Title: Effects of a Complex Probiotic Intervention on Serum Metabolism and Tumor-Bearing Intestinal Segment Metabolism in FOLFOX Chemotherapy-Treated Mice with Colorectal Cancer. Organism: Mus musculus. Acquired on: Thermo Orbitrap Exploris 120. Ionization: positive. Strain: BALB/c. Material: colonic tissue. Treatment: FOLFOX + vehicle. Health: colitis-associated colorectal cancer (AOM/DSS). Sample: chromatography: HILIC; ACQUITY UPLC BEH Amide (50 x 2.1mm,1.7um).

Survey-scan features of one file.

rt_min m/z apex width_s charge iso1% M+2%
4.21 243.109 9.3e4 25 - - -
4.21 113.046 8.6e4 38 - - -
4.21 106.065 8.1e4 30 - - -
4.22 188.176 1.2e6 30 - - -
4.22 371.036 8.2e5 7 1 11 -
4.22 181.028 5.3e5 39 - - -
4.22 137.046 3.5e5 19 - - -
4.22 134.966 2.3e5 24 - - -
4.22 387.010 2.1e5 7 - - -
4.22 177.123 1.6e5 26 - - -
4.22 346.208 8.5e4 8 - - -
4.22 156.070 8.2e4 26 - - -
4.23 275.171 6.5e5 9 1 10 -
4.23 308.102 3.6e5 4 - - -
4.23 259.092 2.6e5 3 - - -
4.23 324.045 2.6e5 8 - - -
4.23 393.018 1.9e5 6 - - -
4.23 375.199 1.7e5 4 - - -
4.23 144.927 1.3e5 25 - - -
4.23 408.992 1.1e5 5 - - -
4.23 247.004 1.1e5 24 - - -
4.25 343.209 5.1e5 11 1 15 -
4.25 284.053 3.1e5 5 - - -
4.25 407.229 2.6e5 5 1 22 -
4.25 262.140 1.3e5 7 - - -
4.25 302.063 1.3e5 6 - - -
4.25 361.183 1.2e5 4 - - -
4.25 486.115 1.2e5 3 - - -
4.25 166.051 1.1e5 61 - - -
4.25 191.139 1.0e5 34 - - -
4.25 262.981 9.0e4 24 - - -
4.25 390.210 8.5e4 8 - - -
4.25 195.025 8.3e4 27 - - -
4.26 165.051 1.1e6 83 - - -
4.26 289.162 6.2e5 5 - - -
4.26 263.087 3.9e5 4 - - -
4.26 245.076 1.9e5 3 - - -
4.26 503.257 1.5e5 3 - - -
4.26 78.956 1.4e5 25 - - -
4.26 156.948 1.1e5 22 - - -
4.26 285.069 1.0e5 3 - - -
4.27 72.081 7.9e5 27 1 5 -
4.27 146.165 5.1e5 19 - - -
4.27 397.256 3.3e5 5 1 17 -
4.27 140.093 2.6e5 16 - - -
4.27 156.149 2.5e5 32 - - -
4.27 107.967 2.5e5 25 - - -
4.27 653.112 1.6e5 4 - - -
4.27 128.953 1.2e5 25 - - -
4.27 172.922 9.8e4 21 - - -
4.27 298.187 9.6e4 23 - - -
4.27 160.901 9.1e4 23 - - -
4.28 314.121 6.1e5 6 1 11 -
4.28 272.172 5.1e5 8 1 11 -
4.28 159.168 3.2e5 25 - - -
4.28 299.085 2.2e5 4 - - -
4.28 484.117 2.0e5 4 - - -
4.28 249.071 1.9e5 3 - - -
4.28 150.940 1.0e5 24 - - -
4.28 123.941 1.0e5 24 - - -
4.30 276.155 6.2e5 5 1 10 -
4.31 246.181 1.3e5 11 - - -
4.31 298.137 8.3e4 4 - - -
4.32 324.059 4.4e5 6 - - -
4.32 428.037 3.5e5 13 1 12 -
4.32 200.953 3.0e5 5 - - -
4.32 346.041 2.0e5 6 - - -
4.32 450.019 1.2e5 11 - - -
4.32 216.927 1.2e5 5 - - -
4.33 574.808 1.2e5 4 2 62 -
4.33 248.078 9.2e4 5 - - -
4.35 204.134 1.0e6 7 1 9 -
4.35 431.236 5.9e5 5 1 17 -
4.35 346.055 1.6e5 6 - - -
4.35 264.144 9.5e4 4 - - -
4.35 226.116 9.3e4 8 - - -
4.35 289.187 9.1e4 4 - - -
4.35 313.029 8.5e4 6 - - -
4.36 289.125 3.2e5 25 - - -
4.36 219.005 8.7e4 7 - - -
4.37 364.065 7.0e5 8 1 10 -
4.37 110.071 6.4e5 30 - - -
4.37 89.107 6.0e5 25 - - -
4.37 291.130 4.0e5 5 - - -
4.37 329.193 3.9e5 8 1 13 -
4.37 386.047 2.7e5 8 - - -
4.37 269.161 8.5e4 30 - - -
4.38 262.176 8.2e5 5 - - -
4.40 167.048 1.7e5 37 - - -
4.42 149.128 4.6e5 4 - - -
4.43 283.019 2.9e5 7 - - -
4.43 541.298 1.7e5 4 - - -
4.43 305.001 1.4e5 11 - - -
4.43 261.037 1.1e5 9 - - -
4.43 320.975 9.7e4 6 - - -
4.43 227.223 9.5e4 81 - - -
4.43 236.899 8.1e4 18 - - -
4.45 427.095 8.2e5 18 - - -
4.45 157.080 8.0e5 29 - - -
4.45 449.077 2.6e5 10 1 16 -
4.45 205.118 1.0e5 12 - - -
4.45 419.225 9.6e4 4 - - -
4.45 156.085 8.7e4 30 - - -
4.45 465.052 7.9e4 8 - - -
4.46 198.135 1.3e5 5 - - -
4.46 157.074 1.2e5 30 - - -
4.46 518.268 1.2e5 4 - - -
4.46 236.998 8.5e4 20 - - -
4.47 122.081 1.2e6 32 - - -
4.47 399.144 4.2e5 16 1 18 -
4.47 314.669 2.1e5 4 - - -
4.47 291.659 1.3e5 4 - - -
4.47 235.071 8.9e4 9 - - -
4.50 244.165 5.6e5 7 1 12 -
4.50 144.102 1.7e5 4 - - -
4.50 315.203 1.2e5 13 - - -
4.51 338.076 1.5e5 5 - - -
4.51 301.187 9.3e4 7 - - -
4.51 417.732 8.9e4 4 - - -
4.52 185.990 3.9e5 8 - - -
4.52 201.964 2.6e5 8 - - -
4.52 302.164 1.7e5 4 - - -
4.52 305.949 1.5e5 9 - - -
4.52 327.009 1.5e5 6 - - -
4.52 321.923 1.4e5 8 - - -
4.52 283.957 8.5e4 10 - - -
4.53 164.008 9.1e5 8 - - -
4.53 283.045 4.1e5 6 - - -
4.53 305.027 3.4e5 6 - - -
4.53 283.967 2.3e5 8 - - -
4.53 220.003 1.7e5 8 - - -
4.53 179.982 1.6e5 7 - - -
4.53 321.952 1.5e5 10 - - -
4.54 299.941 1.2e5 9 - - -
4.54 605.310 9.8e4 4 - - -
4.56 315.080 3.9e5 24 - - -
4.56 223.075 1.2e5 32 - - -
4.57 247.094 1.3e6 18 - - -
4.57 350.067 4.6e5 8 1 13 -
4.57 290.100 4.6e5 9 - - -
4.57 464.081 2.1e5 5 - - -
4.57 276.155 1.7e5 17 - - -
4.58 556.138 2.3e5 7 - - -
4.58 669.079 1.1e5 6 - - -
4.58 307.083 1.1e5 7 - - -
4.58 191.168 8.2e4 31 - - -
4.59 635.141 5.3e5 7 1 26 13
4.59 601.334 1.8e5 6 - - -
4.59 651.115 1.5e5 5 - - -
4.59 401.918 1.2e5 12 - - -
4.59 208.652 1.0e5 20 - - -
4.59 299.970 9.7e4 12 - - -
4.60 218.984 2.3e5 51 - - -
4.60 214.640 1.7e5 18 - - -
4.60 248.097 1.5e5 19 - - -
4.60 412.248 1.1e5 9 - - -
4.60 657.123 7.9e4 3 - - -
4.61 428.098 1.4e5 18 - - -
4.61 273.174 1.0e5 5 - - -
4.62 243.151 3.2e5 37 - - -
4.62 394.087 2.9e5 5 - - -
4.62 249.108 1.9e5 34 - - -
4.62 142.035 1.4e5 73 - - -
4.62 98.985 1.4e5 7 - - -
4.62 208.118 1.2e5 63 - - -
4.62 325.092 1.1e5 7 - - -
4.62 283.175 9.4e4 84 - - -
4.62 423.900 8.9e4 12 - - -
4.62 202.977 8.0e4 7 - - -
4.64 222.029 7.2e5 7 1 7 -
4.64 185.071 7.2e5 7 - - -
4.64 347.074 2.3e5 5 - - -
4.64 334.053 1.5e5 9 - - -
4.64 895.824 1.2e5 6 - - -
4.64 307.180 1.2e5 11 - - -
4.64 639.320 9.9e4 5 - - -
4.64 185.146 9.4e4 20 - - -
4.64 882.604 8.4e4 7 - - -
4.65 286.087 9.9e5 7 1 8 -
4.65 367.139 9.3e5 5 1 12 -
4.65 326.014 4.7e5 8 - - -
4.65 304.032 3.2e5 8 - - -
4.65 203.007 2.7e5 48 - - -
4.65 125.000 2.4e5 7 - - -
4.65 341.988 2.2e5 7 - - -
4.65 556.820 2.1e5 9 2 62 -
4.65 216.134 1.8e5 71 - - -
4.65 352.064 1.8e5 9 - - -
4.65 382.075 1.4e5 8 - - -
4.65 304.098 1.3e5 7 - - -
4.65 379.916 1.3e5 22 - - -
4.65 487.098 1.2e5 5 - - -
4.65 418.005 1.0e5 8 - - -
4.65 423.992 9.1e4 7 - - -
4.65 284.032 9.0e4 7 - - -
4.65 389.121 9.0e4 5 - - -
4.65 421.983 8.7e4 5 - - -
4.65 563.923 8.1e4 7 - - -
4.66 340.028 1.2e6 9 1 11 -
4.66 342.016 3.8e5 7 - - -
